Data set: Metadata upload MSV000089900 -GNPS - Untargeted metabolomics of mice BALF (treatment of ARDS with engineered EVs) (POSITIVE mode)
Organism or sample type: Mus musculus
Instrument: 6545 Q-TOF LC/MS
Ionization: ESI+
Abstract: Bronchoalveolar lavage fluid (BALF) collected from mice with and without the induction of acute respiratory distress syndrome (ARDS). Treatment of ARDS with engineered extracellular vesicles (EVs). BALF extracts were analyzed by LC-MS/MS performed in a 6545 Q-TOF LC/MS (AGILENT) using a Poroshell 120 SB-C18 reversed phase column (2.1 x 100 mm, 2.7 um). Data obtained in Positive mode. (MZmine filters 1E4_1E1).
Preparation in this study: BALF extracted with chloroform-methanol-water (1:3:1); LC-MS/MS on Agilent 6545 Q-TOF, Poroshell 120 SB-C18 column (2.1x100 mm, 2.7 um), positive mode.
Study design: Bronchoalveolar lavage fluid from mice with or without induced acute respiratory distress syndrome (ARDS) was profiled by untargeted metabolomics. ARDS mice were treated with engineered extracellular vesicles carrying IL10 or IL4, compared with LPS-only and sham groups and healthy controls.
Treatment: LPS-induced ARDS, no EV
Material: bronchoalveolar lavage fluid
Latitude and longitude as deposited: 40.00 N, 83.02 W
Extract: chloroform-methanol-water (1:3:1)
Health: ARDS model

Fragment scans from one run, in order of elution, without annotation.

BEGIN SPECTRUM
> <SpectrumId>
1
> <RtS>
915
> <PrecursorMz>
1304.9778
#m/z, intensidad
663.485, 33
664.485, 21
664.553, 1
744.795, 1
1121.216, 3
1259.110, 2
1299.418, 8
1303.048, 5
1304.979, 100
END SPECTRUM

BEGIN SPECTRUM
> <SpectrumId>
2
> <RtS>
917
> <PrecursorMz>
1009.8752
#m/z, intensidad
369.386, 40
370.393, 3
987.101, 2
993.317, 5
1001.234, 2
1004.790, 3
1007.752, 3
1008.255, 5
1009.876, 100
END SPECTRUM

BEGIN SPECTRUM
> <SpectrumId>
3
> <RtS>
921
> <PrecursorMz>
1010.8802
#m/z, intensidad
59.048, 2
369.341, 3
369.386, 25
370.390, 16
947.610, 2
978.657, 1
991.541, 1
995.476, 1
996.810, 2
996.873, 6
997.470, 1
999.884, 3
1007.479, 5
1010.879, 100
END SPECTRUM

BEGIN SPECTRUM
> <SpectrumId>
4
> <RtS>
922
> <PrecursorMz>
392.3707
#m/z, intensidad
150.994, 1
151.092, 3
188.984, 1
305.216, 11
359.812, 3
361.128, 5
376.205, 8
376.251, 1
381.099, 2
392.371, 100
END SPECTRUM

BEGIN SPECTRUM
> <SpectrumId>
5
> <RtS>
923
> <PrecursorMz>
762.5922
#m/z, intensidad
184.073, 4
495.400, 1
687.012, 6
701.449, 1
739.473, 3
754.124, 4
755.895, 7
755.944, 1
762.593, 100
END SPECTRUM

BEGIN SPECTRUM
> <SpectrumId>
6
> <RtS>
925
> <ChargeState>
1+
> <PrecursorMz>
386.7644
#m/z, intensidad
71.084, 9
86.096, 22
124.999, 6
163.017, 8
251.085, 4
293.180, 6
295.196, 100
296.199, 22
END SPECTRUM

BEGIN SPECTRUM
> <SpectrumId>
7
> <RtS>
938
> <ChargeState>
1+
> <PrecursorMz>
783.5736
#m/z, intensidad
74.061, 7
86.097, 17
111.118, 6
120.081, 6
125.003, 5
146.981, 56
170.091, 4
184.073, 100
185.080, 11
378.179, 4
497.392, 5
578.530, 8
599.498, 6
600.505, 20
647.756, 4
723.500, 5
724.502, 30
724.551, 5
783.573, 60
END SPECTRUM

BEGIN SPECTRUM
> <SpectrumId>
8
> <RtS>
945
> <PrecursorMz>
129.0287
#m/z, intensidad
63.026, 7
71.084, 8
79.011, 3
84.959, 8
97.006, 46
109.022, 12
129.031, 100
END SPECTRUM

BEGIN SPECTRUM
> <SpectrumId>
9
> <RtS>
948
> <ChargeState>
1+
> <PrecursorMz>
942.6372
#m/z, intensidad
301.143, 16
302.142, 6
663.482, 35
664.487, 100
END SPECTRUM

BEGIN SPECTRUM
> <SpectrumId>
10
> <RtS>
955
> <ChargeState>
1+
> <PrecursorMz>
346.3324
#m/z, intensidad
56.047, 2
57.071, 17
74.061, 13
118.084, 4
122.083, 10
162.918, 4
171.103, 6
195.070, 2
216.997, 2
251.052, 7
289.932, 5
298.310, 39
346.335, 100
END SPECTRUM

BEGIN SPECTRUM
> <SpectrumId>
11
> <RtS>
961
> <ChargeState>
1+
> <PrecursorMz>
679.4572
#m/z, intensidad
57.069, 45
59.048, 22
89.059, 87
132.086, 82
157.161, 45
184.073, 67
212.137, 38
224.978, 38
240.240, 34
277.094, 33
335.179, 17
345.961, 51
393.285, 17
497.383, 38
551.329, 24
579.651, 24
606.186, 17
607.390, 56
634.285, 25
648.430, 23
663.457, 100
679.463, 52
END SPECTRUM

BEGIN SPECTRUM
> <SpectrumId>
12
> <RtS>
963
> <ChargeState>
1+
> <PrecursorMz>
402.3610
#m/z, intensidad
77.006, 6
119.053, 5
283.264, 100
295.196, 17
384.371, 6
402.359, 27
END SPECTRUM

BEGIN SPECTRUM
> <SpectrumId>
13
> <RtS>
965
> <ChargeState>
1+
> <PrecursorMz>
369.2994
#m/z, intensidad
57.071, 5
63.008, 3
72.053, 1
130.160, 18
147.116, 3
149.131, 3
183.069, 1
186.219, 1
201.058, 2
214.847, 1
271.132, 1
288.346, 1
305.161, 1
319.199, 1
334.285, 2
337.213, 2
351.236, 2
351.272, 2
369.298, 100
END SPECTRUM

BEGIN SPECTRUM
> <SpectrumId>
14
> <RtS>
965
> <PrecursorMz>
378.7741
#m/z, intensidad
92.036, 1
151.145, 3
224.051, 2
240.244, 1
261.094, 2
346.906, 2
347.149, 6
361.302, 2
362.258, 2
378.774, 100
END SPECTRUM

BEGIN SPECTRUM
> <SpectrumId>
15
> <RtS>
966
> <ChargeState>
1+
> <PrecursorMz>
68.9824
#m/z, intensidad
68.448, 15
69.044, 100
END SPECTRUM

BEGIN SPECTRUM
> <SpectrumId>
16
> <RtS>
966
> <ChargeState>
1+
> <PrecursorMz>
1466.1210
#m/z, intensidad
86.096, 7
104.109, 4
184.074, 79
732.554, 44
733.557, 4
734.569, 38
735.572, 4
746.562, 5
1407.435, 5
1466.117, 100
END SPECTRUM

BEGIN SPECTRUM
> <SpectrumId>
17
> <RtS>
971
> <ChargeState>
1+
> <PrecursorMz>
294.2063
#m/z, intensidad
186.895, 28
212.302, 21
222.425, 100
222.493, 5
243.472, 15
END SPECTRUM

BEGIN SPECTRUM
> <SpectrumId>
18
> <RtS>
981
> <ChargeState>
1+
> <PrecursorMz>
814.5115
#m/z, intensidad
86.095, 15
146.982, 44
184.074, 6
450.670, 6
551.514, 4
573.489, 14
684.609, 7
697.481, 19
698.480, 5
699.694, 5
754.539, 11
756.551, 100
757.556, 8
766.465, 4
809.597, 4
END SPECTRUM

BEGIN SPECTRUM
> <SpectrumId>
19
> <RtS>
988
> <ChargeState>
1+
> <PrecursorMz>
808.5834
#m/z, intensidad
60.083, 7
86.095, 7
146.982, 11
184.074, 100
185.075, 7
441.216, 4
478.333, 13
625.518, 31
697.470, 4
749.513, 22
756.561, 5
808.586, 51
END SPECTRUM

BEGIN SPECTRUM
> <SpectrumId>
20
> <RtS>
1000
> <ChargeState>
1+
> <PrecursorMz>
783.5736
#m/z, intensidad
86.097, 28
95.085, 9
146.983, 28
184.073, 100
185.079, 5
325.171, 4
478.326, 10
578.527, 7
599.506, 8
600.506, 30
723.498, 5
724.496, 42
756.545, 8
783.575, 70
END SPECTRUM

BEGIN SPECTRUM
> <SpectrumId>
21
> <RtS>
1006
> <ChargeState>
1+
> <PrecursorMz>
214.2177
#m/z, intensidad
55.055, 5
57.070, 53
71.087, 24
85.100, 8
168.925, 5
214.218, 100
END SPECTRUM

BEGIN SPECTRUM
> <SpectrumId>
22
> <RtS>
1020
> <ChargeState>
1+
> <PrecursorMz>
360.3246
#m/z, intensidad
197.979, 23
229.066, 23
299.091, 50
299.156, 4
360.327, 100
END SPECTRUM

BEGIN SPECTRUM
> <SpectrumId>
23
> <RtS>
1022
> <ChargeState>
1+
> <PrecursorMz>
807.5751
#m/z, intensidad
184.074, 100
185.078, 14
807.576, 16
END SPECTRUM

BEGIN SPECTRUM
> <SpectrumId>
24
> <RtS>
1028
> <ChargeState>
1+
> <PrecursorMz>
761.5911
#m/z, intensidad
184.074, 100
185.076, 23
761.587, 11
END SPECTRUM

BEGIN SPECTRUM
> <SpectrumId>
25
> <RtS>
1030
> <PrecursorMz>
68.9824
#m/z, intensidad
50.491, 100
END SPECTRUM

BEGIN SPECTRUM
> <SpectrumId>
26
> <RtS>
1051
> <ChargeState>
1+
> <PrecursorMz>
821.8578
#m/z, intensidad
89.061, 7
144.075, 5
186.220, 12
341.355, 95
342.358, 5
481.510, 100
482.518, 11
571.470, 6
754.539, 12
END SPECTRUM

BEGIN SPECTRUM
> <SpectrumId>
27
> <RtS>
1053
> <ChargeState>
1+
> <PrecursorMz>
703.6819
#m/z, intensidad
60.082, 6
184.074, 89
340.292, 6
363.338, 100
END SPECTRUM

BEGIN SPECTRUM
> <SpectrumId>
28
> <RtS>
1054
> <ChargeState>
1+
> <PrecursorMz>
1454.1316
#m/z, intensidad
124.999, 6
184.074, 100
207.160, 4
720.558, 24
720.586, 16
722.566, 6
734.571, 38
735.576, 11
736.581, 4
1454.135, 68
END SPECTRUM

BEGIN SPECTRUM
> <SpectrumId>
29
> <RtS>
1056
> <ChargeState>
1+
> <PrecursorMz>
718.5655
#m/z, intensidad
86.097, 9
184.075, 100
577.520, 54
578.525, 11
718.573, 11
END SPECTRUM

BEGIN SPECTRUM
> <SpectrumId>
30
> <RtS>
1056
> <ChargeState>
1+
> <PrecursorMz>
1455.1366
#m/z, intensidad
104.107, 6
124.999, 5
184.073, 100
185.078, 5
720.572, 10
721.585, 10
734.576, 12
735.573, 29
737.581, 5
748.586, 5
1455.132, 70
END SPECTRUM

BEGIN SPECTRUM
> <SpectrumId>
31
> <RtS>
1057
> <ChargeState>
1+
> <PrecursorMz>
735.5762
#m/z, intensidad
184.075, 100
185.077, 11
735.576, 12
END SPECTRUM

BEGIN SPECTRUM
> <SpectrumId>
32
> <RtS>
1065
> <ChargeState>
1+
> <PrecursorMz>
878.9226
#m/z, intensidad
57.072, 8
89.060, 5
133.084, 8
186.224, 7
370.392, 5
397.417, 84
398.422, 44
399.425, 4
481.511, 98
482.515, 100
510.544, 6
756.550, 6
756.677, 7
END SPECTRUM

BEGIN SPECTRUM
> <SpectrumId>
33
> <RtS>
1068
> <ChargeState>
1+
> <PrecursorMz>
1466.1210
#m/z, intensidad
104.106, 4
184.075, 93
732.557, 37
733.554, 8
734.572, 36
735.569, 6
748.590, 6
1466.120, 100
END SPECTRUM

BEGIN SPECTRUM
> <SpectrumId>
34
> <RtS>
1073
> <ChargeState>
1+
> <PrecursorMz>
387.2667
#m/z, intensidad
86.096, 12
87.100, 5
181.024, 5
295.195, 100
296.198, 19
END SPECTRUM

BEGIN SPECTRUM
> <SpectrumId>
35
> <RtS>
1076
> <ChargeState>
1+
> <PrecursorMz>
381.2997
#m/z, intensidad
60.081, 12
84.957, 14
88.038, 12
97.102, 23
108.046, 20
151.147, 15
161.130, 7
163.014, 21
193.193, 11
209.049, 9
216.940, 13
217.162, 11
250.914, 8
259.978, 17
282.187, 9
295.189, 7
304.145, 14
316.975, 12
333.048, 31
343.193, 29
349.167, 7
381.301, 100
END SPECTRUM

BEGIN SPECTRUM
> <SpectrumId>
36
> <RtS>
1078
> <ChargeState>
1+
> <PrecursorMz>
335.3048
#m/z, intensidad
85.102, 11
152.947, 15
153.128, 7
153.154, 1
169.059, 19
173.100, 8
212.915, 6
228.983, 7
253.995, 10
257.902, 4
270.939, 14
270.984, 1
271.029, 7
271.060, 6
283.929, 3
294.342, 13
300.035, 4
302.910, 16
303.149, 19
303.216, 4
335.304, 100
END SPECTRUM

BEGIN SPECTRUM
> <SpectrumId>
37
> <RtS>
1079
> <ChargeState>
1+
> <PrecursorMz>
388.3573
#m/z, intensidad
71.087, 11
81.067, 18
86.096, 28
130.157, 27
163.013, 22
165.018, 11
204.886, 26
220.920, 20
223.000, 16
282.268, 12
284.940, 11
295.197, 49
296.198, 47
297.165, 23
297.200, 63
298.193, 21
299.188, 35
300.198, 14
306.829, 9
324.240, 29
325.215, 9
388.357, 100
END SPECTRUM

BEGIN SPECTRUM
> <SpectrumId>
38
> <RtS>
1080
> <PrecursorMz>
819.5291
#m/z, intensidad
345.992, 1
453.480, 2
510.544, 3
695.782, 1
720.061, 1
795.543, 1
796.128, 1
797.237, 2
803.370, 1
806.228, 4
807.984, 1
810.368, 1
817.268, 5
819.529, 100
END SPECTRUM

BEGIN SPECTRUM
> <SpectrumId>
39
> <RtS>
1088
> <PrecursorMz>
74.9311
#m/z, intensidad
62.982, 5
63.531, 1
65.978, 1
74.931, 100
END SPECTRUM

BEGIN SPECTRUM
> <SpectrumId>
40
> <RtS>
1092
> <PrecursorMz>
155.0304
#m/z, intensidad
95.007, 5
122.929, 17
123.004, 100
126.961, 5
139.935, 5
155.030, 41
END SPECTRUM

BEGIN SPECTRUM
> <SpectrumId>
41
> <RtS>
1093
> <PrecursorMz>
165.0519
#m/z, intensidad
121.005, 7
132.903, 16
132.959, 100
133.026, 6
146.961, 6
147.043, 11
151.033, 9
165.052, 71
END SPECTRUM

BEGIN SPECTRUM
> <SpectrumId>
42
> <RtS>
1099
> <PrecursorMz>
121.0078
#m/z, intensidad
59.007, 11
60.987, 7
88.953, 100
88.968, 38
91.034, 8
92.899, 4
93.013, 13
102.973, 9
103.038, 6
111.979, 6
121.008, 58
END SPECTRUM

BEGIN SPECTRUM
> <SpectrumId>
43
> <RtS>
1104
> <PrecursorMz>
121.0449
#m/z, intensidad
55.935, 8
72.938, 4
84.959, 6
86.954, 8
88.953, 100
89.020, 5
91.031, 10
93.012, 16
103.006, 26
107.028, 5
110.908, 5
111.990, 6
121.045, 77
END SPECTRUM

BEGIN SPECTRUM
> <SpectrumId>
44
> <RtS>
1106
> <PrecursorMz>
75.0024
#m/z, intensidad
50.182, 15
63.376, 13
65.977, 100
75.000, 69
END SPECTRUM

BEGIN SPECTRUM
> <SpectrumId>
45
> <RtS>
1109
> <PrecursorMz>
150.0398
#m/z, intensidad
71.928, 5
84.959, 39
85.962, 7
86.952, 5
87.962, 14
102.947, 71
104.962, 19
116.986, 16
117.971, 100
117.987, 38
118.012, 9
119.949, 12
119.988, 81
122.014, 10
127.989, 11
132.027, 24
150.040, 59
END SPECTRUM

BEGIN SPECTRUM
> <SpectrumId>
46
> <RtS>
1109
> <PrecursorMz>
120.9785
#m/z, intensidad
84.960, 7
88.953, 100
88.966, 32
89.018, 6
91.033, 6
93.013, 13
103.003, 4
111.980, 5
120.979, 17
END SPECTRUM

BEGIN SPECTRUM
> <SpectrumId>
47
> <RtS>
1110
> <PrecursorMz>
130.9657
#m/z, intensidad
84.960, 100
86.974, 15
130.966, 55
END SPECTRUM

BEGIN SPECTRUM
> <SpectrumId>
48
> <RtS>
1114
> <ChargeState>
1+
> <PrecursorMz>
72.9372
#m/z, intensidad
55.935, 48
56.963, 30
56.992, 2
70.282, 4
72.938, 100
END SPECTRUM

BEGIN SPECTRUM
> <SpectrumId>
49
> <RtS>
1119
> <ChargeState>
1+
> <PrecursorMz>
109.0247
#m/z, intensidad
58.959, 4
59.007, 16
75.000, 17
76.928, 11
76.998, 100
79.013, 26
89.014, 7
90.959, 7
92.995, 9
105.003, 13
END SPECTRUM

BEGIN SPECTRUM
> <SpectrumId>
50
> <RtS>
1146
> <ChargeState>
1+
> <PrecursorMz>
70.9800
#m/z, intensidad
50.020, 2
70.980, 100
END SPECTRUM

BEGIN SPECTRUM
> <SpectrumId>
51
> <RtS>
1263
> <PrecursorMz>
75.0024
#m/z, intensidad
56.963, 6
75.001, 100
END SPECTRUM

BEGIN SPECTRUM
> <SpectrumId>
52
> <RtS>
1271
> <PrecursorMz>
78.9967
#m/z, intensidad
50.991, 7
60.986, 43
72.517, 2
76.997, 5
78.997, 100
END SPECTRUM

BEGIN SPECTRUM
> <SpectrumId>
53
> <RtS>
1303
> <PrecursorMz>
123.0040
#m/z, intensidad
58.952, 7
58.969, 15
60.935, 10
76.997, 2
86.963, 7
86.993, 19
90.906, 8
90.980, 2
92.992, 7
94.952, 3
95.010, 35
104.968, 11
113.015, 2
123.004, 100
END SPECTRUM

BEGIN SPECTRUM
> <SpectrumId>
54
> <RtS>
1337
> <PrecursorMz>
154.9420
#m/z, intensidad
119.011, 8
122.929, 32
123.005, 97
124.966, 8
136.932, 100
136.983, 17
137.020, 16
145.901, 9
154.940, 18
END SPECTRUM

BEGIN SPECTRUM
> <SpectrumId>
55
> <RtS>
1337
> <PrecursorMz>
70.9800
#m/z, intensidad
70.982, 27
71.049, 100
71.093, 1
END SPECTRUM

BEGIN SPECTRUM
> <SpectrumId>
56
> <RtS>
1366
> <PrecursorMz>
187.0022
#m/z, intensidad
136.933, 12
138.985, 11
140.954, 12
154.941, 16
154.974, 9
155.032, 11
156.988, 11
168.957, 33
168.989, 17
187.003, 100
END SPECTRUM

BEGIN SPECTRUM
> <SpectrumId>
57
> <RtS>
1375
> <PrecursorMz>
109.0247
#m/z, intensidad
58.954, 2
77.018, 2
79.012, 21
80.991, 15
81.000, 15
81.109, 1
90.900, 3
90.950, 10
90.979, 6
95.008, 7
109.024, 100
END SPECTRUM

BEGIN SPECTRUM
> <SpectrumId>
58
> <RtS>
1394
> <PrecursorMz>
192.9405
#m/z, intensidad
84.962, 1
146.937, 16
149.931, 16
156.966, 2
160.981, 2
174.951, 17
174.967, 13
192.940, 100
END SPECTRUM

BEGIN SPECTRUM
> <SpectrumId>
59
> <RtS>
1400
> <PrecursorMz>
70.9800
#m/z, intensidad
53.038, 11
55.001, 21
70.980, 100
END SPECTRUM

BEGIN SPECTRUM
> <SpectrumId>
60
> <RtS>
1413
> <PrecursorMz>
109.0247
#m/z, intensidad
76.930, 11
78.959, 17
79.014, 3
80.992, 45
90.980, 7
94.966, 13
95.006, 5
101.008, 4
107.007, 13
109.024, 100
END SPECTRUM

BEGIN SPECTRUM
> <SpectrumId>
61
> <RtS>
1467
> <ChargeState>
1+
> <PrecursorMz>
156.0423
#m/z, intensidad
78.985, 91
84.962, 45
87.960, 42
95.010, 51
95.965, 32
98.982, 57
100.934, 100
112.049, 20
119.952, 45
120.004, 22
120.952, 77
121.001, 21
146.913, 91
153.890, 10
END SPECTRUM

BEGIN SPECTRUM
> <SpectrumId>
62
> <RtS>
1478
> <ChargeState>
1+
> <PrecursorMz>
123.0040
#m/z, intensidad
58.951, 6
60.987, 6
62.981, 70
64.996, 5
68.981, 30
75.003, 42
76.999, 8
77.038, 8
78.985, 14
86.955, 32
86.993, 12
88.951, 6
88.978, 9
90.904, 38
90.976, 24
92.992, 35
95.008, 100
99.961, 13
100.953, 7
104.957, 18
104.997, 8
END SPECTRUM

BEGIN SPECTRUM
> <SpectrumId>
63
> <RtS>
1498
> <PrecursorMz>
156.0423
#m/z, intensidad
78.983, 6
96.996, 20
112.052, 4
128.940, 4
128.989, 9
138.926, 2
138.964, 2
138.998, 3
146.969, 8
156.043, 100
END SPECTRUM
